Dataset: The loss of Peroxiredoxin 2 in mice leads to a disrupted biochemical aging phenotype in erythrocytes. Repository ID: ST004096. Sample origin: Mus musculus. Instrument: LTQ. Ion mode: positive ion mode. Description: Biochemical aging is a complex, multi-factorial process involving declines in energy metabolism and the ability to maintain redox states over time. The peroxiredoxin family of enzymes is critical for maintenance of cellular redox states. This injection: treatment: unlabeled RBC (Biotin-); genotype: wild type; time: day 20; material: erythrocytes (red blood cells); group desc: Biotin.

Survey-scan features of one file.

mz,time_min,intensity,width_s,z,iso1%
870.9,6.19,1.6e4,2,-,-
430.3,6.19,1.5e4,4,-,-
835.9,6.20,4.5e4,9,-,-
304.1,6.20,4.4e4,10,-,-
818.4,6.20,3.6e4,4,1,71
231.1,6.20,3.1e4,9,-,-
509.5,6.20,2.8e4,2,-,-
772.5,6.20,2.5e4,7,-,-
798.5,6.20,2.4e4,3,-,-
459.4,6.20,2.3e4,6,-,-
429.3,6.20,2.3e4,11,-,-
497.1,6.20,2.2e4,6,-,-
373.0,6.20,1.8e4,4,-,-
523.2,6.20,1.6e4,4,-,-
916.4,6.20,1.4e4,3,-,-
711.7,6.20,1.0e4,4,-,-
689.5,6.21,5.9e4,3,1,43
164.1,6.21,4.6e4,9,-,-
505.3,6.21,3.0e4,8,-,-
334.8,6.21,2.9e4,6,-,-
232.1,6.21,2.6e4,25,-,-
756.5,6.21,2.5e4,5,-,-
850.5,6.21,2.5e4,8,-,-
817.0,6.21,2.4e4,4,-,-
777.5,6.21,2.4e4,3,-,-
320.4,6.21,2.2e4,4,-,-
855.8,6.21,2.0e4,2,-,-
865.2,6.21,1.9e4,7,-,-
701.2,6.21,1.6e4,4,-,-
587.4,6.21,1.0e4,3,-,-
495.3,6.21,3.2e4,9,-,-
336.4,6.21,3.2e4,5,-,-
162.4,6.21,3.2e4,2,-,-
892.3,6.21,2.9e4,5,-,-
665.6,6.21,2.4e4,5,-,-
284.3,6.21,2.0e4,9,-,-
654.4,6.21,1.7e4,6,-,-
791.8,6.21,1.7e4,3,-,-
357.2,6.21,1.6e4,12,-,-
462.4,6.21,1.4e4,4,-,-
535.7,6.21,1.4e4,5,-,-
874.1,6.21,1.3e4,4,-,-
537.2,6.21,7.4e3,3,-,-
413.0,6.22,5.2e4,4,-,-
859.9,6.22,3.1e4,3,-,-
800.7,6.22,2.6e4,3,-,-
226.2,6.22,2.3e4,9,-,-
242.1,6.22,2.0e4,5,-,-
840.3,6.22,1.9e4,3,-,-
497.5,6.22,1.8e4,3,-,-
266.2,6.22,1.7e4,11,-,-
386.3,6.22,1.6e4,11,-,-
821.6,6.22,1.5e4,3,-,-
348.1,6.22,1.0e4,4,-,-
811.5,6.23,5.3e4,3,-,-
824.6,6.23,4.7e4,7,-,-
294.0,6.23,3.5e4,6,-,-
719.7,6.23,2.8e4,4,-,-
740.3,6.23,2.7e4,11,-,-
544.0,6.23,2.5e4,2,-,-
318.0,6.23,2.5e4,2,-,-
867.7,6.23,2.2e4,2,1,75
345.1,6.23,2.2e4,12,-,-
498.2,6.23,2.1e4,13,-,-
444.2,6.23,2.0e4,3,-,-
707.8,6.23,1.5e4,5,-,-
472.0,6.23,1.5e4,4,-,-
601.2,6.23,1.4e4,4,-,-
762.5,6.23,1.0e4,5,-,-
796.5,6.23,4.5e4,3,1,54
445.3,6.23,4.5e4,4,1,34
255.1,6.23,3.5e4,21,-,-
298.2,6.23,2.9e4,10,-,-
318.9,6.23,2.4e4,5,-,-
782.5,6.23,2.4e4,4,-,-
842.9,6.23,2.3e4,6,1,83
380.2,6.23,2.2e4,3,-,-
507.3,6.23,2.2e4,6,-,-
363.2,6.23,2.1e4,5,-,-
768.4,6.23,1.9e4,8,-,-
773.5,6.23,1.9e4,7,-,-
343.2,6.23,1.9e4,14,-,-
609.5,6.23,1.9e4,3,-,-
509.2,6.23,1.8e4,4,-,-
400.3,6.23,1.8e4,5,-,-
645.1,6.23,1.6e4,3,-,-
585.3,6.23,1.6e4,7,-,-
389.4,6.23,1.6e4,4,-,-
781.3,6.23,1.5e4,4,-,-
494.2,6.23,1.4e4,11,-,-
480.3,6.23,1.3e4,7,-,-
477.9,6.24,6.9e4,4,1,46
825.3,6.24,6.6e4,3,-,-
297.1,6.24,3.7e4,18,-,-
437.3,6.24,3.6e4,2,-,-
863.2,6.24,2.6e4,4,1,88
485.3,6.24,2.4e4,6,-,-
552.2,6.24,2.4e4,6,-,-
866.4,6.24,2.3e4,6,-,-
464.1,6.24,2.1e4,7,-,-
822.6,6.24,1.9e4,5,-,-
644.1,6.24,1.7e4,2,-,-
341.3,6.24,1.7e4,8,-,-
452.4,6.24,1.5e4,8,-,-
502.3,6.24,1.5e4,4,-,-
472.3,6.24,1.3e4,5,-,-
655.7,6.24,1.3e4,2,-,-
714.0,6.24,1.2e4,4,-,-
880.7,6.24,9.6e3,4,-,-
179.1,6.25,5.8e4,12,-,-
860.4,6.25,4.2e4,2,-,-
438.3,6.25,3.7e4,2,-,-
280.1,6.25,3.2e4,17,-,-
850.0,6.25,3.1e4,5,-,-
841.6,6.25,2.9e4,3,1,70
529.2,6.25,2.9e4,6,-,-
874.3,6.25,2.8e4,4,-,-
294.9,6.25,2.5e4,4,-,-
476.2,6.25,2.4e4,7,-,-
352.1,6.25,2.2e4,3,-,-
250.2,6.25,2.2e4,16,-,-
376.2,6.25,2.1e4,5,-,-
289.1,6.25,2.0e4,7,-,-
265.1,6.25,1.7e4,21,-,-
543.3,6.25,1.6e4,6,-,-
663.8,6.25,1.4e4,5,-,-
358.1,6.25,1.4e4,4,-,-
914.6,6.25,1.3e4,3,-,-
310.5,6.25,1.3e4,4,-,-
844.7,6.25,1.2e4,4,-,-
702.4,6.25,1.1e4,4,-,-
566.9,6.25,1.0e4,3,-,-
302.2,6.25,4.6e4,7,-,-
527.1,6.25,4.3e4,7,-,-
503.3,6.25,4.0e4,12,-,-
519.2,6.25,3.7e4,3,-,-
802.4,6.25,3.6e4,3,-,-
824.1,6.25,3.4e4,7,-,-
520.0,6.25,2.6e4,3,-,-
453.4,6.25,2.5e4,4,-,-
534.4,6.25,2.4e4,5,-,-
469.4,6.25,2.3e4,4,-,-
448.4,6.25,2.0e4,4,-,-
290.0,6.25,1.9e4,4,-,-
886.4,6.25,1.6e4,7,-,-
659.2,6.25,1.6e4,4,-,-
664.3,6.25,1.6e4,4,-,-
506.1,6.25,1.5e4,4,-,-
465.2,6.25,1.2e4,3,-,-
657.4,6.25,9.5e3,3,-,-
501.1,6.25,7.8e3,4,-,-
163.1,6.26,6.6e4,27,-,-
811.3,6.26,5.2e4,4,-,-
851.3,6.26,4.3e4,3,-,-
831.9,6.26,4.0e4,3,-,-
521.1,6.26,2.0e4,4,-,-
541.3,6.26,1.8e4,2,-,-
779.4,6.26,1.6e4,2,-,-
885.1,6.26,1.4e4,3,-,-
984.1,6.26,1.1e4,3,-,-
678.4,6.26,7.8e3,4,-,-
831.4,6.27,6.8e4,3,-,-
792.3,6.27,6.2e4,4,1,58
409.4,6.27,4.3e4,9,-,-
814.4,6.27,3.5e4,3,-,-
296.0,6.27,3.2e4,11,-,-
836.2,6.27,3.2e4,5,1,58
318.2,6.27,3.0e4,6,-,-
283.1,6.27,2.9e4,19,-,-
468.2,6.27,2.8e4,4,-,-
902.5,6.27,2.5e4,15,-,-
287.1,6.27,2.2e4,15,-,-
608.2,6.27,2.1e4,12,-,-
649.8,6.27,2.1e4,4,-,-
281.1,6.27,2.1e4,5,-,-
531.3,6.27,1.9e4,3,-,-
847.4,6.27,1.7e4,4,-,-
687.1,6.27,1.7e4,3,1,61
877.5,6.27,1.6e4,5,-,-
650.5,6.27,1.6e4,4,-,-
311.5,6.27,1.6e4,6,-,-
372.4,6.27,1.6e4,2,-,-
277.1,6.27,1.5e4,7,-,-
556.2,6.27,1.5e4,2,-,-
872.6,6.27,1.4e4,3,-,-
557.2,6.27,1.1e4,3,-,-
563.8,6.27,1.1e4,2,-,-
629.2,6.27,9.3e3,4,-,-
596.6,6.27,8.6e3,2,-,-
458.5,6.27,7.7e3,3,-,-
432.5,6.27,4.6e4,5,-,-
212.1,6.27,4.2e4,28,-,-
193.1,6.27,3.7e4,21,-,-
300.2,6.27,3.4e4,2,-,-
362.1,6.27,3.1e4,2,-,-
390.4,6.27,3.0e4,3,-,-
268.2,6.27,2.8e4,8,-,-
455.2,6.27,2.6e4,4,-,-
875.8,6.27,2.4e4,5,-,-
219.0,6.27,2.3e4,24,-,-
